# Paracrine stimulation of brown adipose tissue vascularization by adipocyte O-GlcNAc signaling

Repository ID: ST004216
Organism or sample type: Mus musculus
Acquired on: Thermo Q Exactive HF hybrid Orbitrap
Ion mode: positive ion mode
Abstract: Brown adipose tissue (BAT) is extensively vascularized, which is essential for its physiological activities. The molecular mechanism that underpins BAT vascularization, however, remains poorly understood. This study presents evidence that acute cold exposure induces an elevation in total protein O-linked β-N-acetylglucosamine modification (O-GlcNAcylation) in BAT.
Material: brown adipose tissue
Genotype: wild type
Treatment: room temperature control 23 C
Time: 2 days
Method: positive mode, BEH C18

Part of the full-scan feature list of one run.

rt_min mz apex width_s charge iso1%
0.80 348.0900 3.8e5 4 - -
0.80 125.0391 3.7e5 9 - -
0.81 326.1081 1.8e6 4 1 13
0.81 97.9689 8.8e5 9 - -
0.81 125.9864 7.1e5 10 - -
0.81 116.9721 5.6e5 9 - -
0.81 308.0976 5.0e5 4 - -
0.81 158.9980 3.4e5 8 - -
0.81 110.0089 2.9e5 10 - -
0.82 113.9639 2.2e6 9 1 3
0.83 126.9717 1.3e6 8 - -
0.83 96.9611 1.2e6 9 - -
0.83 170.9819 7.9e5 8 - -
0.83 260.0531 6.4e5 4 - -
0.83 186.9813 4.7e5 9 - -
0.83 140.9619 3.7e5 9 - -
0.83 139.9635 3.5e5 9 - -
0.83 144.9823 2.9e5 7 - -
0.84 128.9510 2.7e6 8 1 2
0.84 178.0713 1.4e6 4 1 7
0.84 310.1134 1.1e6 13 1 14
0.85 292.1029 3.0e5 12 - -
0.86 114.9717 1.5e6 8 - -
0.86 142.9667 1.2e6 8 - -
0.86 159.9694 9.9e5 8 - -
0.86 190.9879 6.3e5 7 - -
0.86 173.9806 5.9e5 8 1 16
0.86 161.9698 3.2e5 8 - -
0.87 98.9843 2.1e6 2 - -
0.87 163.9768 1.5e6 9 - -
0.87 84.9598 1.0e6 8 - -
0.87 158.9616 6.8e5 6 - -
0.87 131.9507 5.1e5 8 - -
0.87 244.0931 4.1e5 4 - -
0.87 121.0078 3.1e5 10 - -
0.87 149.0028 3.1e5 10 - -
0.88 277.1032 4.3e5 3 - -
0.88 286.0971 3.1e5 2 - -
0.88 335.0740 1.0e6 4 1 10
0.88 248.1131 4.1e5 6 - -
0.88 313.9487 3.1e5 3 - -
0.89 224.9488 1.1e6 4 - -
0.89 193.9305 1.0e6 9 - -
0.89 198.0435 7.7e5 4 - -
0.89 238.9279 5.5e5 6 - -
0.89 274.0923 3.8e5 10 - -
0.89 219.0980 3.5e5 4 - -
0.89 397.1010 3.2e5 2 - -
0.90 368.0414 1.8e6 5 1 10
0.90 291.9071 4.8e5 8 - -
0.90 535.0838 4.6e5 4 - -
0.90 157.0111 4.3e5 4 - -
0.90 290.8993 3.5e5 5 - -
0.91 283.0192 2.3e6 5 1 7
0.91 120.9664 1.0e6 3 - -
0.91 298.9931 9.1e5 5 - -
0.91 338.0308 7.6e5 4 - -
0.91 348.8575 6.3e5 6 - -
0.91 533.0682 4.1e5 4 - -
0.91 141.0549 3.2e5 5 - -
0.92 127.0392 5.0e6 4 1 6
0.92 192.0871 3.8e6 3 1 7
0.92 521.0680 3.6e6 4 1 13
0.92 219.0057 2.2e6 4 1 9
0.92 237.0162 2.1e6 4 1 10
0.92 273.0372 2.1e6 4 1 9
0.92 445.8270 1.7e6 5 1 38
0.92 503.0574 1.1e6 4 1 14
0.92 378.1163 1.0e6 4 1 13
0.92 359.0142 8.5e5 4 - -
0.92 509.9035 7.8e5 6 1 44
0.92 410.0885 7.3e5 8 - -
0.92 140.9950 6.6e5 4 - -
0.92 641.7811 4.7e5 4 - -
0.92 543.8048 4.6e5 4 - -
0.92 198.9658 4.6e5 4 - -
0.92 303.0478 4.2e5 4 - -
0.92 430.8623 4.1e5 5 - -
0.92 255.0268 3.6e5 4 - -
0.92 416.8734 3.1e5 6 - -
0.92 81.0337 3.1e5 4 - -
0.93 113.0348 2.4e6 4 - -
0.93 204.0871 6.0e5 5 - -
0.93 116.9950 5.1e5 6 - -
0.93 341.0035 4.3e5 4 - -
0.93 85.0286 4.0e5 10 - -
0.93 191.0320 3.8e5 5 - -
0.93 607.8809 3.4e5 5 1 30
0.94 347.8496 9.4e5 6 - -
0.94 145.0498 8.4e5 6 1 8
0.94 99.9885 4.0e5 5 - -
0.94 118.0501 3.9e5 3 - -
0.94 222.1128 3.0e5 5 - -
0.95 215.9121 8.3e5 7 - -
0.95 212.0591 7.8e5 5 - -
0.95 173.0213 7.0e5 5 - -
0.95 267.8833 5.4e5 6 - -
0.95 231.0267 4.5e5 5 - -
0.95 295.8782 4.2e5 6 - -
0.95 249.8727 3.5e5 6 - -
0.95 99.0022 3.1e5 5 - -
0.95 250.8806 3.0e5 8 - -
0.95 98.9888 2.9e5 3 - -
0.96 224.1285 1.7e6 3 1 15
0.96 229.9277 1.4e6 8 - -
0.96 324.0593 1.1e6 3 1 11
0.96 332.5621 6.6e5 2 - -
0.96 97.0287 6.6e5 7 - -
0.96 221.0594 6.4e5 3 - -
0.96 281.8990 5.9e5 6 - -
0.96 267.0127 4.5e5 4 - -
0.96 98.9877 3.6e5 7 - -
0.96 411.9258 3.4e5 8 - -
0.96 136.0621 3.2e5 3 - -
0.96 441.1114 3.2e5 3 - -
0.96 383.0853 2.0e6 5 1 12
0.96 185.0310 1.4e6 3 - -
0.96 199.0466 5.1e5 3 - -
0.96 201.9329 5.0e5 7 - -
0.96 137.0423 4.4e5 4 - -
0.96 197.9016 4.3e5 6 - -
0.96 142.0250 3.4e5 3 - -
0.96 252.9189 3.1e5 6 - -
0.97 397.0758 2.1e6 3 1 13
0.97 163.9770 1.6e6 5 - -
0.97 113.0000 9.7e5 2 - -
0.97 284.0531 7.3e5 6 - -
0.97 302.0637 6.9e5 5 - -
0.97 215.9484 5.6e5 8 - -
0.97 442.1114 4.6e5 9 1 19
0.98 98.9874 5.1e5 7 - -
0.98 235.0230 4.1e5 4 - -
0.99 104.0530 3.4e6 4 1 5
0.99 151.0620 3.3e6 3 1 9
0.99 152.0546 2.6e6 4 1 7
0.99 138.0431 2.3e6 3 1 6
0.99 259.0940 1.5e6 3 1 11
0.99 280.1392 1.4e6 4 1 14
0.99 273.0845 1.0e6 3 - -
0.99 286.0970 8.2e5 3 - -
0.99 339.9044 7.7e5 3 - -
0.99 241.9276 7.1e5 3 - -
0.99 102.0552 6.5e5 2 - -
0.99 151.0582 5.0e5 3 - -
0.99 287.9330 3.9e5 3 - -
0.99 150.0618 3.9e5 2 - -
0.99 231.0978 3.7e5 3 - -
0.99 153.0367 3.6e5 4 - -
0.99 437.8818 3.3e5 3 - -
0.99 250.1287 3.2e5 4 - -
0.99 259.9381 3.0e5 4 - -
1.00 165.0549 3.4e6 12 - -
1.00 136.0760 2.7e6 12 - -
1.00 233.9824 1.7e6 2 - -
1.00 73.0650 1.3e6 8 1 7
1.00 102.1279 1.2e6 3 - -
1.00 189.9563 1.1e6 3 - -
1.00 174.9917 1.1e6 3 - -
1.00 190.9641 1.0e6 3 - -
1.00 262.1287 8.8e5 3 - -
1.00 318.1198 8.2e5 4 1 15
1.00 242.9354 7.5e5 3 - -
1.00 207.9668 7.2e5 3 - -
1.00 331.9592 6.9e5 3 - -
1.00 226.9631 5.6e5 3 - -
1.00 221.9824 4.4e5 3 - -
1.00 241.1549 4.4e5 10 - -
1.00 233.1135 4.4e5 3 - -
1.00 229.1549 4.2e5 6 - -
1.00 150.0622 4.2e5 4 - -
1.00 205.9876 3.9e5 3 - -
1.00 220.0819 3.8e5 3 - -
1.00 192.9646 3.3e5 3 - -
1.00 175.9770 3.0e5 3 - -
1.00 113.0211 3.0e5 3 - -
1.01 147.0443 4.9e5 12 - -
1.01 277.0586 4.5e5 3 - -
1.01 262.1650 3.9e5 8 - -
1.02 248.1494 1.1e6 9 - -
1.02 154.0380 9.5e5 5 - -
1.02 110.0351 4.8e5 6 - -
1.03 113.0347 4.0e6 4 - -
1.03 155.0105 2.0e6 5 1 3
1.04 234.0974 7.9e5 4 1 12
1.04 312.1112 5.2e5 5 1 15
1.04 208.0641 3.3e5 4 - -
1.04 187.0369 3.0e5 5 - -
1.05 200.0685 3.1e5 4 - -
1.07 148.0429 1.1e6 5 1 7
1.07 194.1179 8.7e5 5 - -
1.07 166.0535 6.5e5 5 - -
1.07 290.1346 3.3e5 4 - -
1.08 118.0864 3.6e6 42 - -
1.08 73.0649 1.3e6 24 - -
1.09 113.0347 4.9e6 4 1 4
1.09 245.0769 1.5e6 8 1 10
1.09 267.0588 3.7e5 7 1 11
1.11 613.1591 3.0e6 4 1 23
1.11 308.0813 1.6e6 4 2 24
1.11 351.5273 3.1e5 4 2 25
1.13 348.0703 6.1e5 9 1 11
1.13 119.0494 5.0e5 12 1 8
1.13 204.0634 4.7e5 8 1 9
1.13 84.0445 3.5e5 7 - -
1.13 166.0582 3.4e5 12 - -
1.14 132.1021 1.7e6 2 - -
1.14 87.0442 4.7e5 12 - -
1.15 172.9567 5.7e5 12 - -
1.15 74.0602 4.2e5 9 - -
1.15 133.9270 3.3e5 12 - -
1.15 162.0763 3.0e5 5 - -
1.16 86.0965 1.9e6 2 - -
1.18 190.0713 3.3e6 4 1 7
1.18 235.1290 5.6e5 4 1 10
1.18 212.0532 4.6e5 4 - -
1.19 172.0607 4.5e5 4 1 8
1.19 148.0606 3.0e5 5 - -
1.20 142.9666 6.9e5 4 - -
1.20 321.1655 5.6e5 4 1 15
1.25 325.0431 2.0e6 11 1 9
1.25 229.9275 3.4e5 17 - -
1.25 97.0286 3.2e5 13 - -
1.28 163.9769 1.8e6 21 - -
1.28 142.9666 8.0e5 7 - -
1.30 135.1208 4.3e6 2 - -
1.30 128.9510 2.1e6 16 - -
1.30 113.9639 1.5e6 12 - -
1.30 84.9599 1.0e6 23 - -
1.30 159.9694 9.5e5 10 - -
1.30 193.9304 3.9e5 20 - -
1.32 89.1154 4.5e6 2 - -
1.32 149.9612 1.0e6 18 - -
1.32 158.9616 6.8e5 8 - -
1.33 141.9588 4.7e6 11 - -
1.33 114.9717 1.1e6 14 1 3
1.33 291.9513 1.1e6 10 1 6
1.33 143.9592 8.4e5 18 - -
1.33 152.0569 5.4e5 17 - -
1.33 129.0186 4.2e5 9 - -
1.33 215.0165 3.7e5 9 - -
1.36 201.0525 4.3e5 3 - -
1.37 136.1242 2.1e6 6 1 3
1.37 133.0992 8.1e5 4 - -
1.37 365.0686 5.6e5 16 1 16
1.38 96.9611 9.5e5 16 - -
1.38 154.0477 3.6e5 6 - -
1.40 133.0992 7.6e5 10 1 10
1.40 90.0551 5.4e5 7 - -
1.41 113.9639 1.3e6 3 - -
1.42 159.9694 7.7e5 5 - -
1.42 154.0841 3.8e5 9 - -
1.43 233.1135 1.5e6 6 1 11
1.43 201.0526 1.0e6 4 - -
1.43 203.9719 3.0e5 11 - -
1.44 126.9717 9.6e5 88 - -
1.44 268.1041 2.9e5 11 - -
1.45 141.9588 4.7e6 5 - -
1.45 123.0555 1.4e6 9 - -
1.45 332.1469 3.1e5 9 - -
1.46 136.1243 1.8e6 3 - -
1.47 113.9639 1.4e6 9 - -
1.47 114.9717 1.2e6 14 - -
1.47 158.9616 9.3e5 14 - -
1.47 132.0925 3.4e5 6 - -
1.47 132.1083 3.3e5 5 - -
1.48 132.0994 1.2e6 13 - -
1.48 242.9826 4.2e5 5 - -
1.50 128.9510 1.9e6 12 1 2
1.50 73.0649 1.3e6 7 - -
1.50 142.9666 9.8e5 11 - -
1.50 143.9591 9.0e5 4 - -
1.50 159.9694 8.2e5 10 - -
1.54 697.1013 1.6e6 8 1 26
1.54 176.0378 9.3e5 6 1 10
1.54 480.1495 6.7e5 9 1 15
1.54 132.1110 3.2e5 7 - -
1.54 214.5178 3.1e5 13 - -
1.55 97.0285 4.6e5 13 - -
1.55 281.2475 4.0e5 150 - -
1.55 223.5230 3.6e5 11 - -
1.55 433.9922 3.3e5 12 - -
1.55 132.1076 3.2e5 3 - -
1.56 136.1242 2.1e6 7 - -
1.56 134.1078 6.7e5 6 1 11
1.56 257.2476 4.2e5 111 - -
1.56 233.0670 2.9e5 10 - -
1.57 375.5100 1.0e6 9 2 36
1.57 447.9716 9.8e5 12 - -
1.57 149.9612 8.3e5 5 - -
1.57 350.0516 5.3e5 10 - -
1.58 265.0852 9.4e5 5 1 9
1.60 133.0991 5.6e5 6 - -
1.60 284.0989 3.8e5 9 - -
1.61 143.9593 7.8e5 5 - -
1.61 276.1442 3.5e5 25 1 18
1.62 123.0555 1.2e6 13 - -
1.62 138.0430 4.8e5 12 - -
1.63 142.9666 9.6e5 11 1 4
1.63 537.1699 5.6e5 6 1 20
1.64 114.9717 1.3e6 11 - -
1.64 96.9611 1.0e6 73 1 4
1.64 283.2632 3.2e5 121 - -
1.66 98.9843 3.6e6 10 - -
1.66 143.9592 9.7e5 11 - -
1.68 294.1547 1.5e6 29 - -
1.68 158.9616 1.1e6 14 - -
1.69 107.0524 6.2e5 3 - -
1.71 128.9510 2.6e6 8 - -
1.74 194.9410 7.7e5 6 - -
1.76 232.9803 9.6e5 10 1 5
1.77 118.0864 2.6e6 4 - -
1.77 116.9721 7.5e5 14 - -
1.78 223.9800 9.9e5 11 1 5
1.78 209.9644 4.5e5 10 - -
1.79 159.9694 1.8e6 13 - -
1.79 107.0524 9.9e5 9 - -
1.79 186.9813 4.6e5 150 - -
1.79 208.9566 4.2e5 10 - -
1.79 116.0528 3.4e5 11 - -
1.79 219.0011 3.1e5 11 - -
1.80 128.9509 2.7e6 6 - -
1.80 182.9854 1.3e6 62 - -
1.80 149.9612 1.3e6 13 - -
1.80 184.9858 1.1e6 63 - -
1.81 163.9768 1.7e6 7 - -
1.81 114.9717 1.3e6 2 - -
1.83 98.9843 3.0e6 2 - -
1.84 143.9592 9.2e5 4 - -
1.86 128.9510 3.0e6 4 - -
1.86 84.9598 1.3e6 22 - -
1.87 118.0864 2.6e6 4 - -
1.89 114.9717 1.4e6 5 1 3
1.90 118.0864 2.5e6 4 - -
1.91 98.9843 2.9e6 4 - -
1.91 143.9592 9.2e5 4 - -
1.95 113.9639 2.1e6 25 - -
1.95 159.9694 1.9e6 22 - -
1.96 128.9509 3.0e6 3 - -
1.98 143.9592 9.3e5 7 - -
1.98 161.9698 6.3e5 31 1 4
1.99 128.9509 3.1e6 4 - -
2.01 348.0703 1.1e6 10 1 10
2.01 186.9565 5.2e5 62 - -
2.02 158.9616 1.0e6 28 - -
2.08 114.9717 1.4e6 20 1 3
2.09 128.9509 3.2e6 7 - -
2.10 190.9878 1.0e6 54 - -
2.10 143.9592 1.0e6 4 - -
2.10 177.9561 3.4e5 100 - -
2.11 141.9588 4.7e6 2 - -
2.11 128.9510 3.0e6 4 - -
2.14 142.9666 9.1e5 61 - -
2.16 118.0864 2.8e6 15 - -
2.16 149.9612 2.0e6 25 - -
2.16 84.9598 1.5e6 20 - -
2.17 143.9592 9.9e5 4 - -
2.17 161.9698 6.8e5 4 - -
2.18 297.1081 7.5e5 5 1 14
2.19 141.9588 4.7e6 3 - -
2.21 159.9694 1.8e6 2 - -
2.21 143.9592 9.8e5 2 - -
2.22 163.9768 3.5e6 25 - -
2.22 113.9639 2.1e6 15 1 3
2.23 128.9510 3.0e6 4 - -
2.24 118.0864 2.9e6 4 - -
2.24 98.9843 2.3e6 19 - -
2.24 159.9694 1.9e6 17 - -
2.24 170.9819 7.2e5 88 - -
2.24 102.1279 6.4e5 26 1 6
2.24 173.9806 5.4e5 97 1 19
2.24 257.0697 3.1e5 4 2 21
2.27 118.0864 2.9e6 4 - -
2.28 144.0657 3.0e5 7 - -
2.31 153.0409 1.4e6 6 1 5
2.31 285.0829 1.4e6 6 1 11
2.33 194.1179 8.5e5 19 - -
2.33 374.1210 6.0e5 7 1 13
2.38 113.9639 2.2e6 20 - -
2.38 111.0234 3.6e5 60 - -
2.39 143.9592 1.1e6 12 - -
2.42 127.0732 1.2e6 9 1 6
2.42 205.0160 3.7e5 9 - -
2.43 181.9875 1.4e6 38 - -
2.43 118.9675 3.9e5 53 - -
2.47 120.0809 2.3e6 2 - -
2.47 73.0649 1.1e6 14 - -
2.48 149.9612 2.2e6 17 - -
2.48 314.0911 7.4e5 4 2 25
2.50 118.0864 2.8e6 11 - -
2.50 103.0544 2.0e6 2 - -
2.51 143.9593 1.5e6 11 - -
2.51 127.1045 1.4e6 2 - -
2.51 97.9689 1.0e6 79 - -
2.51 111.0813 1.0e6 2 - -
2.52 131.9506 1.5e6 14 - -
2.52 91.0543 4.1e5 2 - -
2.52 139.9635 4.0e5 484 - -
2.53 84.9598 1.8e6 22 - -
2.53 125.9865 4.9e5 121 - -
2.54 131.0494 1.9e6 3 - -
